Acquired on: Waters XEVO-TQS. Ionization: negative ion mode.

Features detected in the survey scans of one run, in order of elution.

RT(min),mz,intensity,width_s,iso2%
0.14,172.809,2.2e6,12,-
0.27,346.016,2.3e7,12,-
0.27,259.127,2.1e7,10,-
0.27,133.297,2.1e7,10,-
0.27,79.119,1.5e7,10,-
0.27,78.926,1.4e7,16,-
0.27,78.798,1.4e7,14,-
0.27,78.606,1.3e7,10,-
0.27,96.858,1.3e7,16,-
0.27,96.986,1.2e7,18,-
0.27,78.478,1.2e7,10,-
0.27,78.862,1.2e7,8,-
0.27,96.922,1.1e7,12,-
0.27,79.183,1.0e7,8,-
0.27,96.730,1.0e7,12,-
0.27,195.093,6.7e6,24,-
0.27,255.029,5.4e6,16,-
0.31,135.026,1.8e7,6,-
0.31,215.072,1.6e7,12,-
0.31,367.658,1.5e7,14,-
0.31,134.642,1.5e7,8,-
0.31,134.514,1.3e7,6,-
0.31,134.578,1.2e7,6,-
0.31,134.450,1.2e7,8,-
0.31,243.119,1.1e7,16,-
0.31,218.786,7.4e6,18,-
0.31,269.052,7.0e6,14,-
0.31,324.887,6.7e6,10,-
0.31,310.736,6.6e6,10,-
0.31,234.859,6.4e6,14,-
0.31,311.248,6.1e6,12,-
0.31,585.980,5.4e6,8,-
0.31,310.864,5.2e6,12,-
0.31,325.271,4.9e6,18,-
0.31,151.228,4.7e6,18,-
0.31,325.079,4.5e6,18,-
0.34,135.090,1.9e7,8,-
0.34,311.120,7.8e6,10,-
0.34,310.928,7.5e6,12,-
0.34,310.672,6.0e6,12,-
0.34,311.184,6.0e6,10,-
0.34,311.056,5.3e6,12,-
0.34,310.992,5.3e6,14,-
0.34,310.800,4.9e6,16,-
0.34,311.312,4.2e6,22,-
0.34,311.504,4.0e6,12,-
0.34,310.608,3.5e6,12,-
0.34,325.911,2.5e6,20,-
0.41,586.300,1.7e6,8,-
0.41,254.837,1.3e6,20,-
0.44,154.046,5.1e6,8,-
0.44,153.725,4.4e6,10,-
0.44,153.982,3.7e6,12,-
0.44,154.174,3.3e6,10,-
0.44,154.238,2.3e6,12,-
0.44,281.474,1.4e6,10,-
0.44,281.922,1.3e6,12,-
0.48,325.207,3.0e6,18,-
0.48,557.682,1.7e6,10,-
0.48,154.430,1.6e6,8,-
0.54,97.242,1.2e6,31,-
0.54,281.602,1.1e6,20,-
0.54,296.970,1.1e6,10,-
0.58,150.908,1.4e6,18,-
0.58,339.101,1.3e6,51,-
0.58,281.986,1.1e6,18,-
0.61,454.797,4.2e6,10,-
0.61,283.331,1.5e6,12,-
0.61,339.037,9.8e5,20,-
0.61,784.120,8.7e5,10,-
0.65,365.801,1.7e6,16,-
0.65,96.666,9.5e5,20,-
0.65,297.098,9.3e5,20,-
0.65,97.114,8.6e5,10,-
0.68,230.056,2.3e6,24,-
0.68,325.591,1.9e6,29,-
0.68,229.864,1.8e6,16,-
0.68,255.157,1.8e6,55,-
0.68,164.228,1.6e6,29,-
0.68,339.165,1.5e6,47,-
0.68,154.814,1.3e6,39,-
0.68,282.883,1.2e6,16,-
0.68,135.859,7.1e5,12,-
0.71,188.818,1.9e6,20,-
0.71,134.130,1.3e6,18,-
0.71,189.266,1.2e6,24,-
0.71,218.914,1.0e6,35,-
0.75,324.951,2.7e6,14,-
0.75,218.978,1.1e6,18,-
0.75,338.909,1.0e6,12,-
0.75,135.539,1.0e6,29,-
0.75,97.178,9.4e5,8,-
0.75,383.280,8.9e5,24,-
0.75,326.295,8.9e5,14,-
0.75,382.640,7.9e5,14,-
0.78,194.645,1.6e6,29,-
0.78,230.248,1.3e6,14,-
0.78,339.485,1.1e6,20,-
0.78,254.709,7.7e5,16,-
0.82,230.184,2.9e6,8,-
0.82,230.120,2.6e6,16,-
0.82,189.074,2.4e6,14,-
0.82,229.672,1.9e6,8,-
0.82,255.413,1.8e6,35,-
0.82,188.882,1.6e6,16,-
0.82,188.690,1.3e6,18,-
0.82,155.198,1.2e6,20,-
0.82,194.773,1.2e6,14,-
0.82,310.608,9.6e5,18,-
0.82,151.164,8.4e5,14,-
0.85,163.715,1.6e6,22,-
0.85,194.901,1.6e6,14,-
0.85,190.867,1.5e6,29,-
0.85,194.453,1.4e6,14,-
0.85,218.658,1.2e6,12,-
0.85,382.768,1.1e6,10,-
0.85,243.311,9.3e5,12,-
0.85,146.873,8.1e5,24,-
0.88,188.946,1.7e6,16,-
0.88,339.229,1.3e6,39,-
0.88,325.847,1.1e6,16,-
0.88,147.130,8.5e5,10,-
0.92,325.335,2.7e6,37,-
0.92,163.907,2.2e6,14,-
0.92,188.754,2.2e6,20,-
0.92,339.357,1.4e6,35,-
0.92,164.356,1.2e6,29,-
0.92,189.202,1.2e6,12,-
0.92,255.477,1.2e6,31,-
0.92,163.587,1.2e6,18,-
0.92,325.719,1.0e6,27,-
0.95,164.100,2.5e6,10,-
0.95,173.321,2.5e6,22,-
0.95,163.779,1.8e6,10,-
0.95,62.339,1.4e6,16,-
0.95,60.418,1.1e6,8,-
0.99,164.035,1.8e6,10,-
0.99,163.971,1.7e6,10,-
0.99,283.459,1.7e6,33,-
0.99,254.901,1.1e6,31,-
0.99,339.421,9.9e5,16,-
1.02,95.257,2.4e6,18,-
1.02,61.443,2.2e6,12,-
1.02,324.695,2.0e6,24,-
1.02,195.093,1.3e6,31,-
1.02,116.903,1.2e6,14,-
1.02,195.029,9.1e5,14,-
1.05,276.159,2.5e6,14,-
1.05,312.017,2.0e6,12,-
1.05,276.224,8.2e5,16,-
1.09,133.745,3.6e6,18,-
1.09,311.953,3.5e6,8,-
1.09,173.385,2.7e6,18,-
1.09,134.002,2.6e6,12,-
1.09,312.145,2.3e6,20,-
1.09,134.194,2.3e6,10,-
1.09,312.273,2.3e6,20,-
1.09,311.889,2.1e6,10,-
1.09,311.697,2.1e6,16,-
1.09,134.130,2.1e6,6,-
1.09,325.527,2.0e6,6,-
1.09,312.209,1.9e6,20,-
1.09,133.617,1.9e6,12,-
1.09,133.873,1.8e6,12,-
1.09,134.066,1.8e6,29,-
1.09,134.258,1.7e6,20,-
1.09,133.938,1.7e6,22,-
1.09,311.825,1.6e6,10,-
1.09,312.081,1.6e6,20,-
1.09,311.632,1.6e6,29,-
1.09,133.681,1.1e6,14,-
1.12,311.761,1.4e6,22,-
1.12,312.337,1.3e6,12,-
1.12,275.583,1.1e6,20,-
1.16,181.966,7.9e6,10,-
1.16,173.001,6.6e6,8,-
1.16,311.312,6.1e6,8,-
1.16,181.646,5.9e6,10,-
1.16,310.864,5.7e6,8,-
1.16,310.928,5.7e6,8,-
1.16,182.222,5.5e6,8,-
1.16,182.030,5.5e6,8,-
1.16,182.094,5.3e6,6,-
1.16,181.774,5.2e6,6,-
1.16,311.120,5.1e6,8,-
1.16,172.745,5.0e6,16,-
1.16,181.838,4.9e6,10,-
1.16,311.056,4.8e6,10,-
1.16,310.992,4.7e6,10,-
1.16,172.680,4.5e6,29,-
1.16,181.582,4.2e6,6,-
1.16,310.800,4.2e6,14,-
1.16,310.672,4.0e6,8,-
1.16,310.736,4.0e6,8,-
1.16,311.376,3.9e6,10,-
1.16,181.902,3.9e6,6,-
1.16,182.350,3.6e6,8,-
1.16,310.608,3.6e6,8,-
1.16,173.257,3.6e6,24,-
1.16,182.286,3.2e6,6,-
